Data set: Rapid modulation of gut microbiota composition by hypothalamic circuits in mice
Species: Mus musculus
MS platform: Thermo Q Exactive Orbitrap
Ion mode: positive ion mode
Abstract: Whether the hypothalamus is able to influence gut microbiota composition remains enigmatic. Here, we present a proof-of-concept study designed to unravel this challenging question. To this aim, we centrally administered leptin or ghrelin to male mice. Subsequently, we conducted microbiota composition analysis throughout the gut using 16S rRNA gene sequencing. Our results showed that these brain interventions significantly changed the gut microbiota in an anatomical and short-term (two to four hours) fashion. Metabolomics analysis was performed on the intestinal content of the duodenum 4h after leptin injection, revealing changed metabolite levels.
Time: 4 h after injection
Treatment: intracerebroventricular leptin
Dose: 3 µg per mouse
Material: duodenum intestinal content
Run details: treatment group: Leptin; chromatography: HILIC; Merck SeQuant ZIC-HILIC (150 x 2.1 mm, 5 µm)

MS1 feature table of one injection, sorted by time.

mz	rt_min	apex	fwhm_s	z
137.0457	24.74	4.7e5	39	-
225.2071	24.74	1.1e5	68	-
110.0599	24.74	8.8e4	26	-
83.0805	24.90	1.4e5	19	-
251.1849	24.90	2.9e4	351	-
130.0862	24.96	6.7e5	97	-
67.0418	24.96	3.4e5	32	-
62.0603	24.96	2.9e5	203	-
82.0524	24.96	5.1e4	29	-
96.0573	24.96	3.9e4	45	-
82.0481	25.12	6.7e5	19	-
60.0810	25.12	2.3e5	90	-
233.9706	25.12	2.8e4	138	-
116.0705	25.17	8.2e5	64	-
141.1134	25.17	4.3e5	45	-
94.0525	25.17	4.2e5	97	-
81.0251	25.17	5.0e4	32	-
82.0481	25.28	7.7e5	23	-
146.9803	25.28	7.3e5	526	-
110.0600	25.28	8.0e4	36	-
114.0704	25.28	6.0e4	93	-
226.9359	25.28	4.8e4	151	-
267.9623	25.28	4.5e4	148	-
195.9933	25.28	4.1e4	193	-
438.3205	25.28	3.2e4	241	-
96.0573	25.33	4.0e4	26	-
82.0526	25.50	5.1e4	13	-
130.1590	25.55	9.9e5	32	-
88.0757	25.55	8.5e5	19	-
108.0681	25.55	4.9e5	16	-
141.1134	25.55	4.3e5	16	-
74.0601	25.55	4.2e5	16	-
301.8844	25.55	3.3e4	158	-
137.0458	25.60	5.1e5	19	-
83.0399	25.66	1.6e5	52	-
110.0599	25.66	6.4e4	71	-
218.9809	25.66	4.2e4	257	-
152.0584	25.66	3.6e4	541	-
208.1330	25.66	2.8e4	274	-
79.9897	25.71	4.7e5	13	-
